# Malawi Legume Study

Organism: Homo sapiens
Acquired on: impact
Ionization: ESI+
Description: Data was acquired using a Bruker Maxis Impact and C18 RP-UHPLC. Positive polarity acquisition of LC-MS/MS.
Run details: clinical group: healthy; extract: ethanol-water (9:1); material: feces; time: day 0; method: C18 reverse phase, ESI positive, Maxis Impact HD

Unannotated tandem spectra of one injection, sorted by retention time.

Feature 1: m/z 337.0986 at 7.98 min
169.0364(4)
171.1211(5)
198.9987(6)
215.0241(6)
244.1129(7)
289.2128(4)
290.8739(4)
293.1043(8)
303.0285(5)
310.8569(5)
317.1125(5)
317.2944(12)
335.1356(5)
335.3147(4)
337.1028(100)

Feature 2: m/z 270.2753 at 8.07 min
84.0770(58)
97.1026(100)
98.1044(86)
125.1286(69)
184.8914(64)
221.7735(89)
230.1416(47)
268.1419(61)

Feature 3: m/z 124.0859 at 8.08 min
117.4657(3)
124.0866(100)

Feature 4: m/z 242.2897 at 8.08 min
95.0455(7)
113.9642(7)
132.9677(6)
135.9900(8)
155.1751(8)
176.9396(6)
184.8911(15)
186.8925(7)
235.8836(12)
242.2873(100)

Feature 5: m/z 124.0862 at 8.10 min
82.0648(2)
124.0865(100)

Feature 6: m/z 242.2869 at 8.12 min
85.1002(6)
98.1047(5)
184.8800(8)
218.0060(5)
242.2870(100)

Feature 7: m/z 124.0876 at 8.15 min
115.9559(2)
124.0867(100)

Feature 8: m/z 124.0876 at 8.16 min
123.0685(3)
123.0954(13)
123.9734(3)
124.0520(9)
124.0873(100)

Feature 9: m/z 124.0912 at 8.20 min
116.9698(100)

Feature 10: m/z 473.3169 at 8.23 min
80.9456(5)
101.0737(6)
140.0665(5)
142.9507(5)
200.9467(7)
249.0665(56)
250.0698(12)
255.0534(5)
284.8112(6)
302.9889(5)
305.1296(48)
361.1962(100)
362.1955(7)
363.2045(5)
412.3775(6)
413.2673(7)
417.1874(8)
417.2549(49)
418.2616(18)
471.2907(6)
471.3313(11)
473.3113(72)

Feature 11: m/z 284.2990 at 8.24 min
96.0882(8)
134.1000(10)
135.9742(7)
137.0926(8)
143.1165(12)
152.0089(5)
174.0204(5)
192.1089(6)
192.8734(7)
210.8944(6)
212.8837(6)
216.9812(10)
228.1604(8)
252.1213(10)
256.8878(7)
261.8980(15)
262.8940(6)
266.2497(8)
282.2814(11)
284.2958(100)

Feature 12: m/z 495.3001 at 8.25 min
90.9785(5)
135.0020(5)
184.0727(4)
195.0117(3)
205.1580(3)
226.9507(3)
244.8460(3)
266.1382(3)
271.3297(3)
282.8242(4)
284.8221(2)
310.8044(4)
310.8352(3)
349.0658(3)
368.9781(4)
389.3842(4)
393.2436(3)
414.6794(3)
460.0947(3)
475.3163(3)
492.3141(3)
495.3030(100)

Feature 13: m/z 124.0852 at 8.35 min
84.0405(1)
84.0544(1)
84.9473(1)
90.9439(1)
101.9495(1)
102.9525(1)
116.9717(1)
124.0871(100)

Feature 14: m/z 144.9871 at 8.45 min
85.0403(4)
104.0416(5)
118.9753(5)
121.8751(3)
121.9664(100)
122.9186(4)
122.9664(5)
123.9669(12)
131.9608(11)

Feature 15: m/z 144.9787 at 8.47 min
108.9481(4)
121.9448(4)
121.9659(100)
122.9615(4)
131.9613(20)
144.9810(30)

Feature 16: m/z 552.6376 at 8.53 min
80.9467(5)
90.9758(3)
174.0698(6)
186.1216(5)
190.9051(10)
195.9640(4)
216.9272(5)
234.9451(4)
269.1457(5)
298.3497(7)
299.0800(4)
320.3329(4)
378.4233(5)
384.7390(7)
496.3296(4)
505.6841(4)
550.1559(4)
550.3768(4)
550.5466(10)
550.6272(100)
551.0488(4)
551.0879(4)

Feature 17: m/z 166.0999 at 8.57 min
115.9661(4)
123.0890(7)
123.9959(6)
124.0868(56)
125.0835(10)
126.0711(5)
127.0488(5)
134.0172(7)
149.0822(7)
166.0976(100)

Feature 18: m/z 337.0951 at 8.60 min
101.0801(65)
169.0347(100)
184.8869(71)
185.8871(65)
212.1105(44)
223.2195(44)
269.9246(48)
319.8827(40)
320.1879(35)
328.7403(54)

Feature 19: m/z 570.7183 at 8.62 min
82.0640(12)
90.9768(11)
107.9611(10)
155.0898(11)
157.1231(11)
170.9841(13)
194.9727(11)
204.0913(13)
228.8151(16)
233.9108(16)
251.1843(11)
296.9957(11)
330.9872(12)
378.8180(12)
392.9861(12)
399.7762(12)
511.3736(12)
514.8021(12)
568.3685(11)
568.5616(18)
569.0232(13)
570.7257(100)

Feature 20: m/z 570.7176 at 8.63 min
90.9775(14)
136.0450(5)
160.0029(5)
164.1739(5)
184.8896(7)
190.9014(5)
233.0284(6)
275.8843(5)
291.2129(4)
298.9453(6)
342.7659(5)
352.8054(10)
402.7424(4)
429.2693(4)
447.7160(5)
480.8052(4)
508.8799(5)
513.3125(7)
568.5655(10)
568.6052(5)
568.9995(5)
570.7171(100)

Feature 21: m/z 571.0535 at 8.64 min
80.9475(15)
151.0142(7)
184.8916(8)
186.1075(6)
190.9049(6)
200.9565(17)
206.0471(6)
208.9116(7)
215.1320(7)
267.1904(12)
284.8150(9)
300.3031(12)
302.2165(9)
334.8458(6)
351.2302(6)
372.9820(6)
383.8710(7)
403.7446(6)
482.7228(10)
503.3099(12)
543.9615(7)
571.0480(100)

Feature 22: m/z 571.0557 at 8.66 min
87.0415(8)
90.9750(9)
99.0776(7)
186.1135(7)
237.0069(6)
261.1367(14)
262.1320(7)
312.3305(6)
351.1855(8)
354.8054(10)
375.6536(8)
403.7825(7)
404.9891(6)
424.7582(7)
425.7290(9)
429.2798(6)
443.1386(6)
482.7678(7)
530.9715(7)
568.5702(8)
569.3989(7)
571.0585(100)

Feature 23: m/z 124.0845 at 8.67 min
84.0522(1)
94.0795(1)
102.9386(1)
107.0625(1)
115.9630(1)
116.9717(1)
122.1154(1)
124.0868(100)

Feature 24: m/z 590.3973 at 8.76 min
90.9701(16)
117.0882(28)
165.0498(16)
184.8870(21)
190.9072(19)
226.9470(17)
252.8791(21)
254.8912(15)
284.8173(36)
288.8547(16)
300.1422(15)
310.3107(24)
325.8847(13)
352.8116(28)
384.7447(15)
499.7664(13)
520.3422(13)
524.7718(15)
587.4737(16)
587.5508(100)
588.5584(90)
590.3914(69)

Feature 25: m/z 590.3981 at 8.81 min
81.0310(6)
159.1359(4)
175.1315(5)
184.8905(6)
186.1252(7)
215.1462(8)
226.9487(5)
247.8264(4)
286.8638(4)
300.1443(4)
310.3114(4)
312.1756(5)
314.2019(5)
380.9132(5)
456.8381(4)
461.1432(5)
531.3959(5)
581.5456(6)
587.5488(72)
588.5559(54)
588.8866(5)
590.4019(100)

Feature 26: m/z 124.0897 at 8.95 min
83.0437(1)
124.0868(100)

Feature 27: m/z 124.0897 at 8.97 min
82.0629(1)
83.0575(2)
107.0479(1)
109.0499(1)
116.9735(1)
124.0866(100)

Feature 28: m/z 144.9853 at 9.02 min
121.9658(100)
131.9604(15)
144.9847(24)

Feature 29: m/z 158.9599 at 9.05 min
90.9749(100)
117.9559(4)

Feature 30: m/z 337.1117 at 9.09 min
114.0962(100)
126.9734(64)
132.9908(49)
160.8463(44)
182.8952(42)
210.1962(51)
266.9817(42)
317.0446(42)
322.3205(40)
335.2371(64)

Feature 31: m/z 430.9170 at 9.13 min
90.9755(47)
121.1005(7)
145.1033(10)
149.0951(10)
163.1139(20)
165.0907(100)
172.1244(7)
177.0918(9)
191.1035(8)
192.1040(7)
205.1273(15)
218.1375(9)
219.1410(12)
220.9199(8)
226.9554(73)
249.9665(8)
253.0843(7)
267.0515(9)
362.9286(13)
429.3013(12)
429.3354(39)
429.3753(83)

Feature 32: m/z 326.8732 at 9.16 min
80.9483(4)
85.0275(4)
85.1065(6)
90.9546(3)
90.9767(100)
158.9647(30)
159.9478(5)
176.9803(6)
190.0056(5)
191.0302(4)
208.9106(13)
210.8889(3)
228.8887(4)
235.8728(3)
240.1013(4)
245.8962(4)
261.9002(10)
264.8862(4)
279.9006(5)
284.8136(15)
284.9018(4)
302.9230(6)

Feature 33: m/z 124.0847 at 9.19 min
83.0598(3)
84.0565(1)
96.1066(1)
102.9563(2)
124.0865(100)

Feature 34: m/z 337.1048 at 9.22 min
104.9933(3)
111.0797(3)
115.9606(2)
152.0038(3)
169.0370(3)
190.8935(5)
198.1897(2)
210.0611(3)
225.0505(4)
226.9534(3)
247.1041(3)
296.3268(2)
321.2874(2)
335.1669(3)
335.1927(3)
335.3044(3)
337.1040(100)

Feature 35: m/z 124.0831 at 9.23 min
83.0597(2)
115.9584(1)
116.9715(1)
124.0866(100)

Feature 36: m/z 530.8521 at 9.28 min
150.9990(5)
158.9639(23)
170.9653(5)
177.0144(5)
189.0153(4)
190.9013(11)
191.9012(6)
192.9063(6)
208.9138(11)
226.9522(100)
228.9547(7)
262.2559(6)
264.2708(4)
297.8060(7)
311.1566(7)
318.0986(4)
326.8873(6)
346.7828(4)
368.8487(5)
382.7683(4)
394.8768(4)
486.7971(5)

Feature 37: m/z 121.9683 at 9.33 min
80.9319(53)
80.9493(50)
83.0586(100)

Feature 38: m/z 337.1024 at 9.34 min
140.0810(5)
169.0316(7)
270.9476(7)
294.0055(8)
303.2972(5)
322.3084(10)
334.9053(5)
337.1038(100)

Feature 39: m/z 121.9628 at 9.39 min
94.0581(9)
121.9655(100)

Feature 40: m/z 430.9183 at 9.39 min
80.9496(14)
90.9745(7)
96.9269(9)
132.0782(7)
137.1056(8)
158.9654(24)
174.9980(7)
182.8954(6)
190.0171(8)
190.9011(6)
192.9080(7)
202.9924(6)
220.9559(6)
226.9037(7)
226.9525(100)
262.9926(7)
264.0881(10)
289.0897(8)
428.3840(10)
429.2688(12)
429.3210(12)
429.3680(10)

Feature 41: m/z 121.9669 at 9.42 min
98.9521(4)
121.9654(100)

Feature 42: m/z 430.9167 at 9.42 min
90.0346(9)
90.9718(15)
158.9640(39)
160.9718(10)
162.9105(8)
190.1214(7)
198.0223(9)
213.0049(6)
226.9110(6)
226.9486(100)
227.9577(14)
261.9840(9)
294.9283(8)
314.9487(6)
346.2370(7)
367.0573(9)
428.2963(7)
428.4405(7)
429.2078(8)
429.2816(16)
429.3165(20)
429.3793(14)

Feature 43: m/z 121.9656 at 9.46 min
121.9658(100)
122.0720(11)
122.0969(25)

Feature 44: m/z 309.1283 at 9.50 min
90.9810(9)
118.9607(6)
136.0795(7)
195.8587(8)
201.0690(6)
240.9663(7)
263.9833(11)
291.1591(11)
307.1086(8)
309.1325(100)

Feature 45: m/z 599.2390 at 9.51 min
135.0797(10)
162.9014(14)
163.0036(9)
164.9237(19)
166.9170(7)
184.8898(38)
214.9050(7)
230.8942(19)
232.9134(100)
268.8355(8)
327.1143(10)
334.0187(7)
356.2093(7)
521.2331(8)
531.2558(20)
532.2474(14)
536.2565(7)
549.2672(20)
550.4310(10)
586.6309(10)
596.5060(7)
599.2371(28)

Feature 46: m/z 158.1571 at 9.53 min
90.9756(100)
102.0894(5)
115.9618(10)
117.9613(8)
133.9735(5)
158.1569(14)

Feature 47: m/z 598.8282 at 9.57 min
90.9764(60)
91.9808(11)
158.9622(41)
190.9055(11)
192.9095(12)
200.9566(9)
226.9500(100)
227.9478(11)
256.9710(11)
284.8097(17)
294.9405(16)
338.3515(8)
362.9247(21)
392.9066(9)
393.0107(10)
393.9401(9)
394.0520(9)
414.9718(9)
430.9175(10)
470.8082(10)
536.5350(11)
596.8906(13)

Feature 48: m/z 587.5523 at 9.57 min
80.9480(34)
169.8231(32)
184.8838(45)
218.9194(62)
226.9533(76)
235.9607(42)
237.1130(38)
243.9445(37)
251.1213(41)
284.0878(44)
284.8170(100)
284.9341(35)
285.8079(35)
285.9795(39)
379.0046(34)
467.1906(44)
473.8816(35)
489.8680(34)
519.0814(35)
584.3978(34)
584.7219(37)
585.7280(37)

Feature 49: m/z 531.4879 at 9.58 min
90.9765(29)
140.0607(4)
158.9649(20)
163.0014(4)
184.8854(3)
191.9055(3)
204.9916(3)
223.9859(4)
226.9025(4)
226.9513(86)
230.9937(3)
258.9996(4)
306.9271(3)
339.9417(4)
362.9581(5)
366.9911(4)
416.9135(5)
465.2038(5)
482.9732(4)
528.4336(4)
529.5762(4)
531.4890(100)

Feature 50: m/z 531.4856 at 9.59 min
90.9757(10)
123.0389(2)
158.9635(6)
184.8885(4)
200.9532(3)
226.9521(55)
228.9506(3)
294.9351(2)
295.0965(2)
296.8987(2)
309.9218(2)
330.9675(2)
352.8035(2)
362.9118(2)
367.1774(2)
392.8962(2)
438.9087(2)
490.9065(2)
524.7974(2)
529.3539(2)
529.4017(3)
531.4860(100)

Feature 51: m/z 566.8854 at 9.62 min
80.9480(10)
90.9266(10)
90.9720(24)
158.9654(25)
190.9037(13)
207.0966(10)
226.9525(100)
234.9554(11)
255.9237(11)
270.9806(10)
282.2809(13)
294.9373(17)
311.3284(15)
352.8069(13)
362.9265(64)
363.9263(23)
430.8481(10)
430.9161(47)
451.7924(17)
500.8862(14)
552.6088(14)
564.6120(13)

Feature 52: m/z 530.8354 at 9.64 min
80.9466(3)
90.9754(19)
147.9097(2)
158.9638(35)
184.8905(3)
190.9044(4)
213.0486(2)
226.8135(2)
226.9528(100)
227.9469(2)
250.9707(3)
254.9733(2)
271.0937(4)
297.9834(2)
298.9756(2)
362.9245(3)
363.0062(2)
365.1915(2)
461.0254(2)
486.2268(2)
509.5292(2)

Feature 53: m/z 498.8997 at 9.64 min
90.9776(31)
119.0044(8)
158.9643(51)
163.9144(8)
188.0400(6)
190.9061(7)
219.1378(11)
226.9530(100)
227.9505(7)
263.0848(6)
294.9161(8)
294.9454(6)
295.8172(6)
303.1825(6)
334.9903(6)
361.2321(6)
362.9222(20)
365.1992(6)
370.2033(6)
404.7735(8)
405.0793(7)
430.9166(7)

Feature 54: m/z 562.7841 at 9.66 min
90.9764(42)
120.9860(7)
146.9101(7)
156.9869(7)
158.9652(94)
226.9513(100)
310.3121(17)
323.0486(7)
326.9005(10)
337.1008(8)
343.9225(7)
349.2000(7)
354.8969(11)
362.9319(15)
396.1222(8)
429.1312(10)
430.9113(7)
435.1915(7)
516.3124(9)
559.3876(22)
559.5213(35)
560.5284(22)

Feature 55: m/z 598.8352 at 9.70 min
90.9762(6)
132.9866(7)
158.9632(27)
171.0219(6)
184.8860(7)
191.9109(7)
226.9502(100)
256.9066(6)
294.9355(10)
362.7542(8)
362.9288(40)
404.9200(6)
418.7931(7)
427.1712(6)
430.9146(20)
430.9744(7)
432.9900(7)
464.8703(6)
554.9522(9)
595.3866(7)
596.3812(10)
596.6044(7)

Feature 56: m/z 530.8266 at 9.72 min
80.9453(5)
90.9781(35)
106.9666(5)
158.9657(37)
167.9236(4)
209.9262(6)
213.9849(5)
216.9240(6)
218.9136(10)
223.9503(6)
226.9526(100)
256.9139(6)
258.9606(5)
272.0123(5)
284.2612(6)
294.9460(6)
326.9043(7)
447.9004(5)
462.9526(5)
485.2406(5)
490.9883(5)
529.1815(10)

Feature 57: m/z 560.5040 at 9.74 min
90.9762(10)
108.9885(3)
148.0107(3)
158.9654(26)
185.8989(3)
200.9500(5)
219.0981(3)
226.9492(8)
259.9285(3)
270.9718(3)
289.0478(4)
310.3022(3)
354.9078(3)
354.9929(3)
359.0442(5)
372.9828(3)
376.8693(3)
420.9001(3)
439.1033(3)
493.9597(3)
558.5128(3)
560.4987(100)

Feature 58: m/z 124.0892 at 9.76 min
83.0597(2)
84.0627(1)
92.9319(1)
105.9347(1)
107.0597(1)
124.0866(100)

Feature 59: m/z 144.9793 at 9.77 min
121.9661(100)
122.9684(2)
123.9641(4)
131.9596(12)
144.9820(23)

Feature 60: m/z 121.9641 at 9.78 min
121.0742(10)
121.9285(7)
121.9662(100)
122.0721(17)
122.0985(16)

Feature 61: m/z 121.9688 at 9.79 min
121.0763(8)
121.9670(100)
122.0703(6)

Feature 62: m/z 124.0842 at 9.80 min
84.0535(1)
107.0611(2)
124.0863(100)

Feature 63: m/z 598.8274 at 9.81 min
90.9765(32)
120.9888(7)
158.9636(53)
159.9725(7)
172.9837(7)
190.0163(7)
200.9510(20)
223.9475(9)
226.9513(100)
247.0178(10)
294.9359(20)
300.9694(8)
301.3002(7)
302.8571(7)
361.2100(7)
362.9260(38)
392.8861(9)
428.9675(8)
430.8222(8)
430.9184(9)
436.9357(8)
587.2543(8)
